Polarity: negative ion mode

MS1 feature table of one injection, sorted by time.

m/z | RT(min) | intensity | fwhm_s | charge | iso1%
135.900 | 9.79 | 1.2e1 | 7 | - | -
127.873 | 9.80 | 2.8e1 | 4 | 1 | 14
161.863 | 9.80 | 1.8e1 | 2 | - | -
103.915 | 9.80 | 1.0e1 | 5 | - | -
218.868 | 9.80 | 7.1e0 | 4 | - | -
177.843 | 9.81 | 1.4e1 | 10 | - | -
201.801 | 9.81 | 1.2e1 | 6 | - | -
115.920 | 9.82 | 3.6e1 | 14 | - | -
141.866 | 9.82 | 2.3e1 | 9 | - | -
136.872 | 9.82 | 1.4e1 | 5 | - | -
316.731 | 9.82 | 1.0e1 | 3 | - | -
217.858 | 9.82 | 5.1e0 | 9 | - | -
206.975 | 9.83 | 9.1e0 | 8 | - | -
127.867 | 9.83 | 2.7e1 | 2 | - | -
102.949 | 9.83 | 2.0e1 | 11 | - | -
117.928 | 9.83 | 1.9e1 | 4 | - | -
146.939 | 9.83 | 7.1e0 | 4 | - | -
100.933 | 9.84 | 1.3e1 | 7 | - | -
163.845 | 9.84 | 9.2e0 | 5 | - | -
199.806 | 9.86 | 3.7e1 | 16 | - | -
312.739 | 9.86 | 5.3e0 | 4 | - | -
176.828 | 9.87 | 1.2e1 | 5 | - | -
138.869 | 9.87 | 1.0e1 | 3 | - | -
114.933 | 9.88 | 1.1e1 | 5 | - | -
125.873 | 9.89 | 5.0e1 | 50 | - | -
127.871 | 9.89 | 3.3e1 | 11 | - | -
174.829 | 9.89 | 2.9e1 | 6 | - | -
159.863 | 9.89 | 1.4e1 | 3 | - | -
103.921 | 9.89 | 1.3e1 | 2 | - | -
172.834 | 9.89 | 5.0e1 | 3 | - | -
128.933 | 9.89 | 6.7e0 | 4 | - | -
137.007 | 9.90 | 3.6e1 | 29 | - | -
178.836 | 9.90 | 8.3e0 | 5 | - | -
206.821 | 9.90 | 5.1e0 | 6 | - | -
183.017 | 9.91 | 1.4e1 | 9 | - | -
143.864 | 9.91 | 1.3e1 | 8 | - | -
151.871 | 9.91 | 1.0e1 | 6 | - | -
265.189 | 9.91 | 5.3e0 | 4 | - | -
188.838 | 9.91 | 5.1e0 | 5 | - | -
324.760 | 9.91 | 5.1e0 | 6 | - | -
164.836 | 9.94 | 2.1e1 | 7 | - | -
190.837 | 9.94 | 4.1e0 | 4 | - | -
161.859 | 9.94 | 1.5e1 | 7 | - | -
145.933 | 9.94 | 1.3e1 | 4 | - | -
178.866 | 9.94 | 6.8e0 | 4 | - | -
100.930 | 9.95 | 2.0e1 | 4 | - | -
249.174 | 9.95 | 4.1e0 | 3 | - | -
218.865 | 9.96 | 6.8e0 | 3 | - | -
190.925 | 9.96 | 5.1e0 | 3 | - | -
122.896 | 9.97 | 1.1e1 | 9 | - | -
134.989 | 9.98 | 1.1e1 | 6 | - | -
206.970 | 9.99 | 8.1e0 | 4 | - | -
157.863 | 9.99 | 7.8e0 | 4 | - | -
112.984 | 9.99 | 6.1e0 | 3 | - | -
179.842 | 10.00 | 8.1e0 | 4 | - | -
174.826 | 10.01 | 2.4e1 | 7 | - | -
118.993 | 10.01 | 7.2e0 | 13 | - | -
129.865 | 10.02 | 7.1e0 | 9 | - | -
241.798 | 10.02 | 5.4e0 | 3 | - | -
136.870 | 10.03 | 1.5e1 | 8 | - | -
103.921 | 10.03 | 1.3e1 | 3 | - | -
326.749 | 10.03 | 6.1e0 | 4 | - | -
199.802 | 10.04 | 3.4e1 | 6 | - | -
138.871 | 10.04 | 1.8e1 | 2 | - | -
207.933 | 10.04 | 5.1e0 | 6 | - | -
168.837 | 10.05 | 4.1e1 | 8 | - | -
485.279 | 10.05 | 1.1e1 | 9 | - | -
118.919 | 10.05 | 6.9e0 | 6 | - | -
125.875 | 10.05 | 3.9e1 | 4 | - | -
164.840 | 10.05 | 2.2e1 | 11 | - | -
153.869 | 10.05 | 7.7e0 | 5 | - | -
136.878 | 10.06 | 1.7e1 | 4 | - | -
163.858 | 10.07 | 1.4e1 | 9 | - | -
141.867 | 10.08 | 2.1e1 | 9 | 1 | 14
339.202 | 10.08 | 8.1e0 | 6 | - | -
187.851 | 10.08 | 7.1e0 | 5 | - | -
153.873 | 10.08 | 7.1e0 | 3 | - | -
159.863 | 10.09 | 1.3e1 | 5 | - | -
145.929 | 10.09 | 1.1e1 | 9 | - | -
129.871 | 10.09 | 9.1e0 | 8 | - | -
151.873 | 10.09 | 8.1e0 | 5 | - | -
176.827 | 10.10 | 1.2e1 | 4 | - | -
123.898 | 10.11 | 6.4e0 | 8 | - | -
115.921 | 10.11 | 4.1e1 | 19 | - | -
312.729 | 10.11 | 6.1e0 | 4 | - | -
126.883 | 10.11 | 5.1e0 | 4 | - | -
117.927 | 10.12 | 2.1e1 | 14 | - | -
208.825 | 10.13 | 6.1e0 | 5 | - | -
183.010 | 10.14 | 1.5e1 | 6 | - | -
118.903 | 10.14 | 4.1e0 | 3 | - | -
146.937 | 10.15 | 1.9e1 | 7 | - | -
316.731 | 10.15 | 6.1e0 | 6 | - | -
112.983 | 10.15 | 5.5e0 | 7 | - | -
102.945 | 10.16 | 1.9e1 | 8 | - | -
135.902 | 10.16 | 8.1e0 | 4 | - | -
118.933 | 10.16 | 5.8e0 | 5 | - | -
324.757 | 10.16 | 5.1e0 | 5 | - | -
177.842 | 10.16 | 9.1e0 | 10 | - | -
205.835 | 10.16 | 7.3e0 | 3 | - | -
128.875 | 10.16 | 6.1e0 | 5 | - | -
100.931 | 10.17 | 2.0e1 | 8 | - | -
178.976 | 10.17 | 8.1e0 | 2 | - | -
126.880 | 10.17 | 6.1e0 | 4 | - | -
134.987 | 10.19 | 9.1e0 | 4 | - | -
134.891 | 10.20 | 2.4e1 | 7 | - | -
164.833 | 10.20 | 1.8e1 | 4 | - | -
485.275 | 10.20 | 1.1e1 | 6 | - | -
127.871 | 10.23 | 3.2e1 | 7 | - | -
157.861 | 10.23 | 7.1e0 | 4 | - | -
206.971 | 10.23 | 6.1e0 | 6 | - | -
136.874 | 10.24 | 2.2e1 | 8 | - | -
179.840 | 10.24 | 1.4e1 | 11 | - | -
162.984 | 10.24 | 1.0e1 | 6 | - | -
153.872 | 10.24 | 9.1e0 | 6 | - | -
163.865 | 10.25 | 1.2e1 | 7 | - | -
168.837 | 10.26 | 4.5e1 | 10 | - | -
178.979 | 10.27 | 6.1e0 | 5 | - | -
100.929 | 10.29 | 1.8e1 | 5 | - | -
161.865 | 10.29 | 1.4e1 | 4 | - | -
127.907 | 10.29 | 4.1e0 | 5 | - | -
127.867 | 10.31 | 2.6e1 | 3 | - | -
171.890 | 10.31 | 4.1e0 | 5 | - | -
102.952 | 10.32 | 1.6e1 | 3 | - | -
176.827 | 10.32 | 1.5e1 | 5 | - | -
216.853 | 10.32 | 4.1e0 | 5 | - | -
134.985 | 10.33 | 8.1e0 | 10 | - | -
177.846 | 10.33 | 1.0e1 | 4 | - | -
208.832 | 10.33 | 7.1e0 | 4 | - | -
127.870 | 10.34 | 3.1e1 | 9 | - | -
146.936 | 10.34 | 1.2e1 | 4 | - | -
118.927 | 10.35 | 9.1e0 | 3 | - | -
118.991 | 10.35 | 7.1e0 | 6 | - | -
117.929 | 10.36 | 1.6e1 | 3 | - | -
114.934 | 10.36 | 1.0e1 | 7 | - | -
188.838 | 10.36 | 5.1e0 | 4 | - | -
134.890 | 10.37 | 2.3e1 | 8 | - | -
180.861 | 10.37 | 1.4e1 | 5 | - | -
103.920 | 10.38 | 1.2e1 | 6 | - | -
314.739 | 10.38 | 1.1e1 | 6 | - | -
183.014 | 10.39 | 1.0e1 | 5 | - | -
153.869 | 10.39 | 9.1e0 | 4 | - | -
243.791 | 10.40 | 5.1e0 | 6 | - | -
178.978 | 10.40 | 4.1e0 | 6 | - | -
137.009 | 10.41 | 3.5e1 | 22 | - | -
164.837 | 10.41 | 2.3e1 | 6 | - | -
101.941 | 10.41 | 8.5e0 | 4 | - | -
339.201 | 10.42 | 1.2e1 | 3 | - | -
206.971 | 10.42 | 1.1e1 | 4 | - | -
199.802 | 10.43 | 3.4e1 | 4 | - | -
122.893 | 10.43 | 1.3e1 | 8 | - | -
151.877 | 10.43 | 6.1e0 | 4 | - | -
102.947 | 10.44 | 2.1e1 | 9 | - | -
122.897 | 10.44 | 1.1e1 | 5 | - | -
314.723 | 10.44 | 9.1e0 | 5 | - | -
135.899 | 10.44 | 9.1e0 | 6 | - | -
129.872 | 10.44 | 6.1e0 | 6 | - | -
143.859 | 10.44 | 1.1e1 | 9 | - | -
183.017 | 10.44 | 8.6e0 | 4 | - | -
161.861 | 10.45 | 1.5e1 | 4 | - | -
176.825 | 10.46 | 8.1e0 | 3 | - | -
112.985 | 10.47 | 5.1e0 | 5 | - | -
134.895 | 10.48 | 2.4e1 | 11 | - | -
485.284 | 10.48 | 1.2e1 | 5 | - | -
179.838 | 10.49 | 7.5e0 | 5 | - | -
153.880 | 10.49 | 5.1e0 | 4 | - | -
177.855 | 10.49 | 1.1e1 | 5 | - | -
178.864 | 10.49 | 9.1e0 | 7 | - | -
182.860 | 10.49 | 7.1e0 | 6 | - | -
118.933 | 10.50 | 1.0e1 | 4 | - | -
157.861 | 10.50 | 5.1e0 | 3 | - | -
145.927 | 10.51 | 1.0e1 | 4 | - | -
118.991 | 10.51 | 7.7e0 | 5 | - | -
117.930 | 10.52 | 2.2e1 | 6 | - | -
141.869 | 10.52 | 1.7e1 | 22 | - | -
103.919 | 10.53 | 1.1e1 | 8 | - | -
163.854 | 10.54 | 1.2e1 | 5 | - | -
125.873 | 10.55 | 4.2e1 | 48 | - | -
164.836 | 10.55 | 2.5e1 | 7 | - | -
405.264 | 10.55 | 1.3e1 | 8 | - | -
153.873 | 10.55 | 1.0e1 | 4 | - | -
243.795 | 10.55 | 4.1e0 | 4 | - | -
137.005 | 10.55 | 3.0e1 | 4 | - | -
174.829 | 10.55 | 2.7e1 | 5 | - | -
147.887 | 10.55 | 4.1e0 | 4 | - | -
114.933 | 10.56 | 1.1e1 | 6 | - | -
339.199 | 10.56 | 9.1e0 | 7 | - | -
102.950 | 10.57 | 2.4e1 | 12 | - | -
161.858 | 10.57 | 1.5e1 | 5 | - | -
601.099 | 10.57 | 4.1e0 | 6 | - | -
218.872 | 10.59 | 6.2e0 | 5 | - | -
265.149 | 10.60 | 1.1e1 | 5 | - | -
206.823 | 10.60 | 9.1e0 | 4 | - | -
183.018 | 10.62 | 1.1e1 | 3 | - | -
157.860 | 10.63 | 6.1e0 | 5 | - | -
127.870 | 10.64 | 3.0e1 | 10 | - | -
199.803 | 10.65 | 4.5e1 | 15 | - | -
136.873 | 10.65 | 2.2e1 | 7 | - | -
114.937 | 10.65 | 1.4e1 | 3 | - | -
141.872 | 10.67 | 1.8e1 | 3 | - | -
145.930 | 10.68 | 9.3e0 | 5 | - | -
140.864 | 10.68 | 7.1e0 | 4 | - | -
136.878 | 10.70 | 2.8e1 | 7 | - | -
118.928 | 10.70 | 7.4e0 | 5 | - | -
180.877 | 10.71 | 5.6e0 | 3 | - | -
117.928 | 10.71 | 2.1e1 | 17 | - | -
146.936 | 10.71 | 9.1e0 | 11 | - | -
182.862 | 10.71 | 6.1e0 | 4 | - | -
134.892 | 10.72 | 2.3e1 | 6 | - | -
103.918 | 10.74 | 1.2e1 | 10 | - | -
138.867 | 10.75 | 1.7e1 | 5 | - | -
176.830 | 10.75 | 1.3e1 | 7 | - | -
100.934 | 10.76 | 2.0e1 | 5 | - | -
178.975 | 10.76 | 5.1e0 | 3 | - | -
153.874 | 10.76 | 1.0e1 | 4 | - | -
172.831 | 10.78 | 5.5e1 | 55 | - | -
115.919 | 10.78 | 3.9e1 | 28 | - | -
100.930 | 10.78 | 1.9e1 | 6 | - | -
146.938 | 10.78 | 9.2e0 | 3 | - | -
137.009 | 10.79 | 3.4e1 | 12 | - | -
201.801 | 10.79 | 1.0e1 | 5 | - | -
118.991 | 10.79 | 8.1e0 | 8 | - | -
174.828 | 10.80 | 3.4e1 | 4 | - | -
136.895 | 10.81 | 9.9e0 | 3 | - | -
135.900 | 10.81 | 6.8e0 | 7 | - | -
178.860 | 10.82 | 6.9e0 | 5 | - | -
199.804 | 10.82 | 4.6e1 | 12 | - | -
265.151 | 10.82 | 1.8e1 | 12 | - | -
207.832 | 10.84 | 8.9e0 | 2 | - | -
127.872 | 10.85 | 2.8e1 | 6 | - | -
206.821 | 10.85 | 7.1e0 | 6 | - | -
178.980 | 10.85 | 7.1e0 | 4 | - | -
141.865 | 10.86 | 1.3e1 | 5 | - | -
168.837 | 10.87 | 4.7e1 | 37 | - | -
138.870 | 10.87 | 1.2e1 | 4 | - | -
180.860 | 10.87 | 1.2e1 | 5 | - | -
135.904 | 10.87 | 6.1e0 | 5 | - | -
164.836 | 10.87 | 2.7e1 | 25 | - | -
339.205 | 10.87 | 9.1e0 | 3 | - | -
418.966 | 10.88 | 1.3e1 | 5 | - | -
201.804 | 10.89 | 1.4e1 | 5 | - | -
126.885 | 10.89 | 6.1e0 | 5 | - | -
115.921 | 10.90 | 3.6e1 | 10 | - | -
122.892 | 10.90 | 7.1e0 | 4 | - | -
171.895 | 10.90 | 5.4e0 | 4 | - | -
138.866 | 10.91 | 1.3e1 | 4 | - | -
339.195 | 10.91 | 9.1e0 | 2 | - | -
179.845 | 10.92 | 9.1e0 | 6 | - | -
103.925 | 10.92 | 8.4e0 | 6 | - | -
115.918 | 10.93 | 4.4e1 | 4 | - | -
178.973 | 10.93 | 7.1e0 | 5 | - | -
143.862 | 10.93 | 7.1e0 | 6 | - | -
171.833 | 10.93 | 5.1e0 | 8 | - | -
172.828 | 10.94 | 5.1e1 | 4 | - | -
174.831 | 10.94 | 3.2e1 | 6 | - | -
118.994 | 10.94 | 8.1e0 | 8 | - | -
218.977 | 10.94 | 5.4e0 | 4 | - | -
137.007 | 10.95 | 3.7e1 | 9 | - | -
162.982 | 10.95 | 1.3e1 | 3 | - | -
146.933 | 10.95 | 6.0e0 | 5 | - | -
206.830 | 10.96 | 6.1e0 | 4 | - | -
143.868 | 10.97 | 1.3e1 | 6 | - | -
159.862 | 10.97 | 1.0e1 | 6 | - | -
178.826 | 10.97 | 4.1e0 | 4 | - | -
601.099 | 10.98 | 4.1e0 | 5 | - | -
153.868 | 10.98 | 9.3e0 | 8 | - | -
117.928 | 10.99 | 1.8e1 | 10 | - | -
126.877 | 11.01 | 6.1e0 | 3 | - | -
322.730 | 11.01 | 5.1e0 | 6 | - | -
135.904 | 11.02 | 9.0e0 | 5 | - | -
114.933 | 11.03 | 6.1e0 | 3 | - | -
178.977 | 11.03 | 6.1e0 | 8 | - | -
127.871 | 11.04 | 2.4e1 | 4 | - | -
100.931 | 11.04 | 2.1e1 | 9 | - | -
180.865 | 11.04 | 1.0e1 | 7 | - | -
103.919 | 11.04 | 9.1e0 | 9 | - | -
122.892 | 11.04 | 7.1e0 | 8 | - | -
162.981 | 11.05 | 1.0e1 | 5 | - | -
136.874 | 11.06 | 2.7e1 | 8 | - | -
161.859 | 11.06 | 2.3e1 | 5 | - | -
143.863 | 11.06 | 1.6e1 | 5 | - | -
134.985 | 11.06 | 7.1e0 | 4 | - | -
314.728 | 11.07 | 1.0e1 | 5 | - | -
112.988 | 11.07 | 6.1e0 | 7 | - | -
101.937 | 11.08 | 6.4e0 | 5 | - | -
168.838 | 11.09 | 4.7e1 | 15 | - | -
115.922 | 11.09 | 4.1e1 | 10 | - | -
166.834 | 11.09 | 5.1e0 | 5 | - | -
555.107 | 11.09 | 4.1e0 | 5 | - | -
102.944 | 11.10 | 2.3e1 | 4 | - | -
405.261 | 11.10 | 1.8e1 | 6 | - | -
135.895 | 11.10 | 1.0e1 | 6 | - | -
129.863 | 11.11 | 6.1e0 | 8 | - | -
113.922 | 11.11 | 4.1e0 | 4 | - | -
103.913 | 11.13 | 8.1e0 | 5 | - | -
118.900 | 11.13 | 7.1e0 | 5 | - | -
126.877 | 11.13 | 6.3e0 | 6 | - | -
127.874 | 11.14 | 2.9e1 | 8 | - | -
174.827 | 11.14 | 2.8e1 | 6 | - | -
188.849 | 11.14 | 5.1e0 | 7 | - | -
137.009 | 11.15 | 3.7e1 | 17 | - | -
183.012 | 11.15 | 1.6e1 | 5 | - | -
339.203 | 11.15 | 1.1e1 | 11 | - | -
101.943 | 11.15 | 6.1e0 | 4 | - | -
143.862 | 11.16 | 1.1e1 | 4 | - | -
101.935 | 11.17 | 8.2e0 | 6 | - | -
145.926 | 11.18 | 9.1e0 | 5 | - | -
485.284 | 11.20 | 1.8e1 | 4 | - | -
163.851 | 11.20 | 1.2e1 | 5 | - | -
138.868 | 11.20 | 1.5e1 | 5 | - | -
146.936 | 11.20 | 1.0e1 | 4 | - | -
320.726 | 11.20 | 7.1e0 | 4 | - | -
174.831 | 11.21 | 3.5e1 | 6 | - | -
112.985 | 11.21 | 9.1e0 | 8 | - | -
112.979 | 11.22 | 6.1e0 | 4 | - | -
162.982 | 11.23 | 7.1e0 | 6 | - | -
165.854 | 11.23 | 4.4e0 | 5 | - | -
190.823 | 11.23 | 4.1e0 | 3 | - | -
183.012 | 11.25 | 1.3e1 | 12 | - | -
114.934 | 11.25 | 9.1e0 | 6 | - | -
127.870 | 11.26 | 2.6e1 | 13 | - | -
134.889 | 11.26 | 3.9e1 | 4 | - | -
153.870 | 11.26 | 8.1e0 | 6 | - | -
136.874 | 11.27 | 2.6e1 | 5 | - | -
100.927 | 11.27 | 2.0e1 | 5 | - | -
138.874 | 11.27 | 1.2e1 | 4 | - | -
405.267 | 11.28 | 1.6e1 | 4 | - | -
125.873 | 11.29 | 4.2e1 | 27 | - | -
164.835 | 11.29 | 2.4e1 | 4 | - | -
103.922 | 11.29 | 9.9e0 | 2 | - | -
158.844 | 11.29 | 7.1e0 | 6 | - | -
182.863 | 11.31 | 7.1e0 | 3 | - | -
128.926 | 11.31 | 4.1e0 | 4 | - | -
162.841 | 11.31 | 5.4e1 | 2 | - | -
118.902 | 11.31 | 4.9e0 | 4 | - | -
199.805 | 11.32 | 4.7e1 | 12 | - | -
135.901 | 11.32 | 1.0e1 | 5 | - | -
129.873 | 11.32 | 5.1e0 | 5 | - | -
114.930 | 11.34 | 1.0e1 | 3 | - | -
206.824 | 11.35 | 9.1e0 | 5 | - | -
178.980 | 11.35 | 8.1e0 | 3 | - | -
140.869 | 11.35 | 8.1e0 | 6 | - | -
340.203 | 11.35 | 4.1e0 | 4 | - | -
134.889 | 11.36 | 3.6e1 | 3 | - | -
161.853 | 11.36 | 1.3e1 | 6 | - | -
153.874 | 11.36 | 7.1e0 | 3 | - | -
102.912 | 11.36 | 6.1e0 | 7 | - | -
173.833 | 11.36 | 6.1e0 | 4 | - | -
168.835 | 11.39 | 4.7e1 | 10 | - | -
199.801 | 11.39 | 3.8e1 | 3 | - | -
117.927 | 11.39 | 2.4e1 | 6 | - | -
102.949 | 11.39 | 2.1e1 | 9 | - | -
138.873 | 11.39 | 1.6e1 | 4 | - | -
136.871 | 11.40 | 2.0e1 | 6 | - | -
110.943 | 11.40 | 4.1e0 | 3 | - | -
179.841 | 11.41 | 9.1e0 | 4 | - | -
201.805 | 11.43 | 1.5e1 | 7 | - | -
485.294 | 11.44 | 2.3e1 | 4 | - | -
278.166 | 11.44 | 4.1e0 | 3 | - | -
103.918 | 11.45 | 1.1e1 | 6 | - | -
118.992 | 11.45 | 8.1e0 | 7 | - | -
112.985 | 11.46 | 1.1e1 | 4 | - | -
158.844 | 11.47 | 5.1e0 | 4 | - | -
199.806 | 11.48 | 4.5e1 | 6 | - | -
141.869 | 11.48 | 1.7e1 | 4 | - | -
206.820 | 11.48 | 9.7e0 | 2 | - | -
127.870 | 11.49 | 2.8e1 | 9 | - | -
103.923 | 11.49 | 8.1e0 | 9 | - | -
126.881 | 11.49 | 5.1e0 | 3 | - | -
100.928 | 11.50 | 2.4e1 | 7 | - | -
174.828 | 11.52 | 3.0e1 | 15 | - | -
164.842 | 11.52 | 1.8e1 | 4 | - | -
159.858 | 11.52 | 1.0e1 | 6 | - | -
122.890 | 11.52 | 6.1e0 | 7 | - | -
339.199 | 11.53 | 1.2e1 | 8 | - | -
201.799 | 11.53 | 1.0e1 | 2 | - | -
405.264 | 11.53 | 1.7e1 | 6 | - | -
206.828 | 11.53 | 1.3e1 | 2 | - | -
164.835 | 11.54 | 2.3e1 | 7 | - | -
100.933 | 11.54 | 1.9e1 | 3 | - | -
173.875 | 11.54 | 6.8e0 | 6 | - | -
263.166 | 11.54 | 6.1e0 | 7 | - | -
125.871 | 11.56 | 3.0e1 | 3 | - | -
177.845 | 11.56 | 8.1e0 | 4 | - | -
101.940 | 11.56 | 7.1e0 | 6 | - | -
136.891 | 11.57 | 1.3e1 | 4 | - | -
125.875 | 11.58 | 4.1e1 | 4 | - | -
135.900 | 11.58 | 8.8e0 | 8 | - | -
485.279 | 11.59 | 1.6e1 | 8 | - | -
117.928 | 11.59 | 2.1e1 | 12 | - | -
102.949 | 11.59 | 1.8e1 | 7 | - | -
122.900 | 11.59 | 7.1e0 | 4 | - | -
162.839 | 11.60 | 5.7e1 | 17 | - | -
155.865 | 11.61 | 4.8e0 | 4 | - | -
146.937 | 11.62 | 6.2e0 | 5 | - | -
134.892 | 11.63 | 3.4e1 | 4 | - | -
297.154 | 11.64 | 1.4e1 | 5 | - | -
179.844 | 11.64 | 1.0e1 | 5 | - | -
405.271 | 11.66 | 1.9e1 | 11 | - | -
206.818 | 11.66 | 6.7e0 | 4 | - | -
178.973 | 11.66 | 6.1e0 | 10 | - | -
